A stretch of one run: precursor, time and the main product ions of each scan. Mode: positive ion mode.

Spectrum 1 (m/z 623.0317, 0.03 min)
125.9895; 43 / 204.9731; 72 / 212.9128; 51 / 269.9355; 45 / 287.9518; 74 /
289.9440; 139 / 290.9269; 58 / 311.9428; 42 / 329.9611; 80 / 331.9529; 60 /
351.9597; 77 / 373.9621; 64 / 391.9796; 64 / 393.9700; 204 / 395.9695; 44 /
396.9486; 45 / 413.9787; 127 / 414.9661; 78 / 415.9716; 93 / 455.9897; 225 /
457.9844; 58 / 475.9956; 231 / 477.9894; 284 / 540.0062; 1000 / 541.0084; 184 /
558.0159; 373 / 559.0229; 43 / 623.0306; 780

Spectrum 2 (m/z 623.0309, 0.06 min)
125.9881; 48 / 183.9500; 41 / 269.9395; 50 / 272.9353; 43 / 289.9418; 102 /
290.9241; 56 / 291.9403; 67 / 311.9469; 43 / 331.9561; 148 / 351.9598; 102 /
373.9672; 57 / 393.9684; 193 / 395.9643; 41 / 413.9761; 121 / 414.9723; 44 /
415.9688; 125 / 416.9626; 64 / 455.9856; 132 / 457.9831; 74 / 475.9927; 211 /
476.9921; 64 / 477.9904; 367 / 494.0045; 84 / 540.0055; 840 / 541.0029; 102 /
558.0148; 293 / 559.0310; 62 / 623.0312; 1000

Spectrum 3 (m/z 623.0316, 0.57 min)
125.9900; 119 / 269.9356; 68 / 289.9441; 126 / 290.9276; 56 / 291.9390; 79 /
331.9548; 119 / 333.9512; 60 / 351.9632; 107 / 352.9453; 63 / 353.9534; 105 /
373.9616; 73 / 391.9813; 64 / 393.9712; 313 / 413.9754; 181 / 415.9736; 234 /
416.9612; 48 / 455.9855; 152 / 457.9874; 132 / 475.9888; 173 / 477.9874; 257 /
478.9906; 55 / 495.9973; 71 / 540.0052; 896 / 541.0052; 121 / 541.9993; 54 /
558.0161; 337 / 559.0182; 103 / 623.0321; 1000

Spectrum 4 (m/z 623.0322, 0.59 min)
168.0017; 59 / 191.9563; 58 / 243.9430; 84 / 287.9392; 69 / 290.9261; 70 /
291.9424; 95 / 292.9204; 57 / 331.9535; 180 / 333.9499; 84 / 351.9628; 126 /
371.9691; 66 / 373.9659; 74 / 393.9671; 192 / 394.9734; 54 / 395.9691; 110 /
413.9763; 178 / 415.9749; 207 / 416.9597; 108 / 455.9846; 231 / 456.9934; 61 /
475.9918; 242 / 477.9897; 557 / 478.9889; 123 / 540.0064; 1000 / 541.0073; 162 /
558.0154; 402 / 559.0072; 55 / 623.0316; 969

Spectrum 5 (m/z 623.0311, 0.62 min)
125.9908; 57 / 190.9716; 41 / 247.9336; 62 / 248.9786; 49 / 269.9325; 58 /
289.9446; 61 / 331.9518; 128 / 349.9655; 48 / 351.9562; 67 / 353.9513; 64 /
371.9587; 46 / 393.9687; 212 / 413.9734; 110 / 415.9737; 165 / 416.9540; 42 /
455.9874; 197 / 457.9789; 43 / 475.9925; 186 / 477.9892; 434 / 478.9912; 78 /
495.9990; 48 / 540.0042; 770 / 540.0648; 78 / 541.0095; 142 / 558.0150; 259 /
559.0191; 51 / 602.0164; 46 / 623.0308; 1000

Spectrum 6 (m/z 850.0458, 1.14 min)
233.1535; 88 / 442.9666; 98 / 453.4540; 88 / 480.8802; 51 / 510.8400; 76 /
526.7529; 105 / 537.7426; 61 / 558.7426; 75 / 574.7614; 75 / 604.8498; 65 /
630.7386; 56 / 631.0233; 73 / 675.9844; 78 / 695.9556; 53 / 712.5886; 54 /
722.7759; 109 / 780.5792; 70 / 787.7378; 85 / 790.3455; 88 / 804.0232; 88 /
804.6941; 58 / 807.8211; 59 / 807.9952; 1000 / 808.1137; 95 / 808.1827; 85 /
809.0081; 175 / 813.4412; 78 / 850.0497; 54

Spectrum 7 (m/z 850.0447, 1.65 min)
356.2258; 60 / 380.8751; 56 / 414.2773; 106 / 587.4836; 126 / 588.8190; 84 /
593.7349; 86 / 594.7719; 68 / 599.7125; 54 / 623.0239; 60 / 634.7787; 60 /
675.9841; 122 / 690.0367; 98 / 693.9796; 196 / 706.7896; 54 / 714.9515; 72 /
740.7571; 90 / 758.0290; 88 / 758.9268; 60 / 767.0643; 100 / 776.9675; 84 /
793.8529; 134 / 805.7316; 102 / 808.0005; 1000 / 808.1326; 96 / 808.9976; 176 /
809.9899; 114 / 810.3482; 54 / 813.4011; 86

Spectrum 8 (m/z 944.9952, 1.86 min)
96.9166; 823 / 200.0930; 735 / 318.0233; 500 / 404.9839; 647 / 488.6841; 838 /
545.7563; 809 / 559.6829; 573 / 603.6918; 515 / 622.8804; 515 / 641.9159; 515 /
643.0294; 853 / 643.8261; 485 / 670.1621; 735 / 692.7814; 617 / 718.6296; 588 /
728.9404; 632 / 738.8491; 559 / 746.0421; 485 / 747.7806; 500 / 767.9625; 691 /
774.6924; 662 / 777.2784; 706 / 826.7571; 588 / 831.0545; 735 / 844.0676; 544 /
882.2841; 1000 / 910.8656; 603 / 945.0002; 912

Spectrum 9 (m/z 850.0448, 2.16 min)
191.0090; 100 / 225.1224; 128 / 358.9775; 68 / 402.7186; 84 / 502.8782; 73 /
504.4530; 93 / 558.7142; 75 / 577.1130; 75 / 642.7317; 53 / 664.8889; 60 /
676.9769; 53 / 679.8193; 82 / 711.8297; 89 / 734.8664; 108 / 805.9236; 53 /
807.9966; 1000 / 809.0046; 214 / 810.0145; 53 / 831.1343; 71

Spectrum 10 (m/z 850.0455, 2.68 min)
177.0059; 93 / 226.0780; 103 / 231.1787; 121 / 248.9535; 99 / 283.1531; 105 /
364.6798; 101 / 386.9124; 97 / 406.8383; 127 / 417.9839; 89 / 464.7710; 76 /
511.0019; 117 / 551.8616; 74 / 576.2637; 86 / 595.9705; 78 / 601.0866; 76 /
660.1394; 107 / 694.0273; 78 / 696.0765; 81 / 732.7937; 111 / 759.1082; 78 /
788.1398; 78 / 807.8835; 87 / 807.9962; 1000 / 808.2113; 74 / 808.7482; 119 /
808.9983; 135 / 809.0988; 109 / 850.0568; 117

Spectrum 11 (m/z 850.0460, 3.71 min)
183.1490; 74 / 222.1053; 103 / 249.1133; 72 / 280.9795; 72 / 300.0595; 90 /
312.1587; 132 / 372.0966; 108 / 372.9521; 68 / 386.1070; 115 / 398.0053; 92 /
450.9133; 101 / 468.2699; 103 / 503.0520; 94 / 503.2666; 72 / 527.6261; 94 /
556.7284; 90 / 631.8772; 103 / 635.1393; 92 / 644.0175; 112 / 664.8513; 68 /
677.9858; 68 / 724.3102; 74 / 759.0693; 106 / 780.0569; 88 / 787.9886; 79 /
807.9954; 1000 / 809.0053; 132 / 850.0566; 77

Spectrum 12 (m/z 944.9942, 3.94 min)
323.0304; 253 / 325.2063; 323 / 409.2913; 342 / 416.2296; 329 / 425.9911; 272 /
490.2493; 310 / 557.2584; 247 / 579.8668; 411 / 624.2399; 297 / 625.8750; 240 /
630.8879; 278 / 644.0128; 278 / 661.3395; 278 / 664.2719; 329 / 699.3311; 291 /
706.8897; 259 / 730.8569; 335 / 742.1534; 437 / 758.9540; 297 / 781.8843; 285 /
819.0688; 316 / 833.0663; 367 / 840.9453; 253 / 858.0834; 259 / 927.3834; 240 /
941.0601; 240 / 943.0858; 278 / 944.9914; 1000

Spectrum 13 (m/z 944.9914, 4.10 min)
165.0669; 211 / 173.0793; 233 / 323.2915; 306 / 339.1288; 350 / 392.1853; 272 /
523.8842; 200 / 527.4026; 222 / 563.4608; 244 / 578.7811; 194 / 592.9120; 194 /
595.2668; 206 / 604.9574; 178 / 635.7661; 183 / 643.1554; 200 / 644.0095; 439 /
646.0018; 183 / 650.8004; 322 / 747.2587; 200 / 750.8004; 261 / 752.1791; 306 /
767.9238; 211 / 779.5189; 183 / 804.0289; 228 / 809.8790; 267 / 812.8064; 267 /
827.4824; 272 / 845.3559; 206 / 944.9946; 1000

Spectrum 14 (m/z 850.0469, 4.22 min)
212.1063; 131 / 219.0526; 119 / 302.1188; 107 / 374.2394; 121 / 395.0638; 100 /
413.2544; 107 / 439.2633; 93 / 466.9203; 93 / 490.7514; 104 / 491.0024; 109 /
522.8877; 121 / 557.0287; 124 / 647.7104; 140 / 648.2823; 114 / 694.8127; 114 /
720.3729; 107 / 723.2087; 102 / 733.1000; 138 / 738.9190; 93 / 751.7810; 88 /
771.6188; 97 / 771.9502; 102 / 785.8084; 93 / 807.8492; 102 / 807.9973; 1000 /
808.1882; 150 / 808.9907; 280 / 809.0844; 97

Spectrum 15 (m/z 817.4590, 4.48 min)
103.9724; 86 / 144.1123; 46 / 181.0460; 46 / 232.1287; 42 / 233.1171; 40 /
250.1444; 140 / 251.1559; 42 / 252.1440; 44 / 260.0361; 46 / 279.2994; 49 /
407.1630; 44 / 409.2327; 1000 / 409.3066; 52 / 410.2355; 385 / 431.2228; 48 /
690.2408; 44 / 743.0804; 47

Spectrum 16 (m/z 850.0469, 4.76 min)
125.0346; 128 / 173.0739; 132 / 194.0763; 108 / 212.8915; 101 / 269.1281; 101 /
272.0285; 114 / 281.0428; 119 / 312.0603; 135 / 370.7480; 90 / 416.0026; 103 /
435.0238; 94 / 527.7949; 94 / 592.8149; 99 / 595.9456; 103 / 608.1196; 87 /
608.1686; 103 / 626.8851; 90 / 629.0520; 101 / 631.3575; 99 / 649.8469; 139 /
664.9844; 92 / 676.9767; 101 / 679.8866; 128 / 739.0214; 108 / 790.9878; 119 /
807.8884; 157 / 807.9976; 1000 / 809.0101; 451

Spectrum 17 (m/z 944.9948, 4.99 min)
184.0703; 790 / 195.0941; 531 / 201.1263; 580 / 227.1073; 1000 / 235.0940; 592 /
288.9289; 519 / 315.0807; 592 / 325.2316; 741 / 352.9357; 617 / 369.1920; 667 /
401.1924; 506 / 419.1225; 568 / 443.2386; 617 / 446.2234; 716 / 492.8234; 827 /
508.7618; 531 / 510.7456; 580 / 578.7811; 543 / 644.0240; 531 / 683.8059; 630 /
701.8414; 568 / 756.1750; 605 / 775.2123; 543 / 864.0162; 679 / 864.8812; 556 /
894.9767; 556 / 932.6400; 556 / 944.9810; 839

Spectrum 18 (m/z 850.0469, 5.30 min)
235.0910; 121 / 251.1254; 105 / 286.1178; 101 / 296.0409; 92 / 313.0269; 103 /
323.9567; 101 / 325.9957; 92 / 327.0518; 96 / 404.8998; 103 / 422.8177; 119 /
442.3017; 112 / 460.9091; 101 / 488.1876; 117 / 577.1706; 108 / 594.1858; 96 /
626.7610; 108 / 644.9968; 99 / 648.8646; 105 / 670.9907; 99 / 694.0167; 128 /
700.7938; 103 / 795.4840; 144 / 804.7618; 99 / 807.7872; 103 / 808.0002; 1000 /
808.9919; 218 / 810.0005; 161 / 813.1068; 128

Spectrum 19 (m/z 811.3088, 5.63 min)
236.1283; 102 / 244.9890; 109 / 262.9065; 102 / 265.1412; 89 / 295.1556; 107 /
383.9110; 91 / 409.1645; 111 / 425.1342; 1000 / 425.1808; 109 / 426.1377; 145 /
427.1289; 223 / 428.1346; 98 / 467.2381; 91 / 472.0241; 102 / 494.9260; 134 /
503.0297; 105 / 511.1004; 100 / 523.1108; 91 / 532.9957; 102 / 537.3829; 107 /
537.9130; 102 / 545.0875; 94 / 568.9711; 102 / 571.9195; 100 / 636.1116; 118 /
741.0386; 94 / 741.1522; 114 / 745.0212; 94

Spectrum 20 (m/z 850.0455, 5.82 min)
131.0004; 110 / 148.0598; 105 / 300.9177; 120 / 313.2697; 97 / 343.1255; 101 /
370.8401; 99 / 381.8420; 105 / 400.0983; 105 / 414.1926; 112 / 446.1143; 110 /
470.8159; 157 / 486.3798; 97 / 493.1193; 129 / 497.2198; 99 / 525.9930; 159 /
563.0595; 120 / 585.4478; 97 / 589.5095; 120 / 593.5368; 114 / 629.9153; 116 /
656.1208; 105 / 658.9754; 110 / 807.9061; 105 / 807.9970; 1000 / 808.3694; 135 /
809.0042; 368 / 810.0263; 108 / 814.4339; 97

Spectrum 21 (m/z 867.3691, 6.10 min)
437.1937; 53 / 453.1678; 1000 / 453.2290; 49 / 454.1717; 191 / 455.1729; 101

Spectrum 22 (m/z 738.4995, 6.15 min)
129.1062; 173 / 151.0060; 152 / 184.0812; 139 / 276.8829; 128 / 322.2417; 179 /
323.2487; 117 / 357.3826; 192 / 386.8499; 131 / 386.9476; 131 / 411.0955; 136 /
437.1924; 1000 / 437.2531; 131 / 438.2016; 240 / 439.2118; 147 / 470.9799; 136 /
478.3380; 149 / 527.0099; 189 / 551.1287; 128 / 585.9915; 125 / 588.7376; 165 /
596.1113; 149 / 606.9737; 115 / 629.0477; 136 / 639.7271; 141 / 668.8558; 139 /
683.0060; 117 / 734.8239; 133 / 738.5038; 722

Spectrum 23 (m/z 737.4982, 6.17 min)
117.0894; 96 / 124.9991; 101 / 164.0164; 76 / 178.1314; 81 / 184.0726; 93 /
206.9414; 71 / 223.1553; 90 / 232.1105; 87 / 302.1499; 73 / 316.1119; 71 /
324.1284; 91 / 372.7451; 101 / 378.8877; 85 / 414.2694; 78 / 415.2329; 98 /
437.1938; 1000 / 437.3448; 95 / 438.1953; 422 / 601.3500; 73 / 623.1631; 73 /
643.8462; 73 / 644.0026; 71 / 645.0018; 70 / 668.0897; 68 / 696.9926; 68 /
717.3564; 71 / 727.5134; 73 / 737.4966; 791

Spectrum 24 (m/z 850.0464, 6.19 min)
158.0732; 100 / 164.1055; 96 / 166.1644; 124 / 169.0184; 122 / 184.0741; 107 /
201.0333; 87 / 204.9075; 107 / 238.9809; 107 / 263.1291; 128 / 272.8391; 94 /
282.7151; 121 / 325.7159; 109 / 385.1392; 113 / 415.2059; 183 / 437.1948; 1000 /
437.3740; 105 / 437.9770; 90 / 438.2000; 556 / 453.1721; 124 / 462.9685; 102 /
558.8743; 100 / 645.0322; 89 / 765.0786; 92 / 807.9991; 806 / 808.0677; 109 /
809.0063; 162 / 812.8972; 90 / 830.7050; 105

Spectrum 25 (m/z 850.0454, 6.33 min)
184.0730; 130 / 199.1129; 83 / 205.0128; 97 / 233.0746; 85 / 310.1776; 93 /
323.1772; 83 / 324.7371; 80 / 326.1644; 91 / 339.7221; 99 / 366.7706; 113 /
395.2659; 105 / 437.1924; 276 / 493.8876; 107 / 540.8911; 124 / 600.1364; 87 /
634.9543; 80 / 696.9944; 105 / 703.0638; 83 / 726.1254; 95 / 739.1462; 111 /
748.7538; 80 / 770.6531; 82 / 806.1215; 85 / 807.8438; 83 / 808.0005; 1000 /
809.0029; 151 / 809.0872; 82 / 827.0135; 89

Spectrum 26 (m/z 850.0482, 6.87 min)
130.0543; 153 / 175.1357; 120 / 184.0730; 92 / 247.0844; 116 / 273.1346; 98 /
312.7561; 92 / 336.2867; 96 / 462.9170; 135 / 482.0927; 98 / 528.0190; 105 /
591.0740; 109 / 611.4633; 107 / 649.0114; 107 / 659.6234; 100 / 661.6108; 100 /
662.6031; 124 / 663.1508; 120 / 675.9872; 122 / 694.0008; 122 / 730.0461; 103 /
768.5242; 122 / 807.5118; 100 / 808.0017; 1000 / 808.1600; 124 / 808.7874; 111 /
809.0100; 275 / 810.0146; 122 / 850.0565; 162

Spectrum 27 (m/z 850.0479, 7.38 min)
149.0289; 123 / 156.1148; 123 / 184.0698; 134 / 185.0838; 214 / 231.0759; 104 /
267.0388; 139 / 367.2619; 106 / 372.1773; 125 / 469.3161; 108 / 505.0741; 113 /
509.2508; 95 / 577.3187; 91 / 611.3352; 89 / 617.4005; 115 / 660.6144; 113 /
666.6006; 97 / 676.0001; 125 / 698.6539; 121 / 709.1067; 93 / 733.2672; 91 /
787.1857; 100 / 804.4349; 104 / 808.0007; 1000 / 808.0845; 115 / 809.0073; 91 /
809.1948; 188 / 846.6974; 104 / 846.9925; 102

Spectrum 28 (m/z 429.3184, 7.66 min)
112.9893; 89 / 145.0948; 94 / 146.0660; 94 / 157.0424; 63 / 164.9263; 55 /
182.1012; 63 / 193.1910; 59 / 219.0612; 70 / 221.0664; 91 / 229.0705; 92 /
233.0348; 76 / 235.1120; 111 / 244.0780; 87 / 257.0887; 67 / 293.1813; 83 /
297.2457; 92 / 324.3285; 68 / 325.3388; 68 / 329.2119; 67 / 330.1503; 94 /
345.1586; 78 / 354.2286; 111 / 373.2360; 102 / 411.3004; 65 / 427.1898; 85 /
427.2638; 96 / 427.3172; 63 / 429.3191; 1000

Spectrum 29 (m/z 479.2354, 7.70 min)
95.0876; 113 / 97.1104; 118 / 115.0931; 104 / 123.1196; 114 / 131.0490; 102 /
141.0144; 392 / 145.0491; 123 / 147.0744; 90 / 200.0534; 90 / 222.0784; 92 /
241.1242; 101 / 241.1520; 146 / 252.2889; 111 / 256.1653; 99 / 263.1247; 1000 /
264.1216; 87 / 264.1616; 95 / 265.1025; 128 / 295.0052; 90 / 295.9585; 87 /
305.1563; 95 / 310.1253; 246 / 311.1313; 92 / 385.2321; 262 / 386.2419; 95 /
387.2309; 87 / 388.4461; 126 / 431.0483; 99

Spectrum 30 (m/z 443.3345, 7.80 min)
102.0866; 93 / 107.9688; 65 / 109.0269; 76 / 123.1148; 99 / 144.9439; 118 /
165.0925; 90 / 181.1209; 59 / 184.9722; 68 / 205.1580; 71 / 210.1482; 78 /
211.1606; 76 / 256.2419; 118 / 263.8066; 71 / 265.8057; 76 / 283.2635; 57 /
284.2616; 62 / 298.0863; 68 / 301.3004; 96 / 313.8539; 73 / 321.2075; 62 /
335.2449; 61 / 337.2060; 84 / 340.3139; 61 / 341.2333; 76 / 341.3195; 61 /
379.1701; 81 / 415.7961; 61 / 443.3341; 1000

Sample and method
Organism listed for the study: Homo sapiens
Instrument: maXis
Preparation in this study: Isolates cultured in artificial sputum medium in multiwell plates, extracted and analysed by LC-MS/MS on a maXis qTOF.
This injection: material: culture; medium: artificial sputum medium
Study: CF Strains ASM Media
Accession: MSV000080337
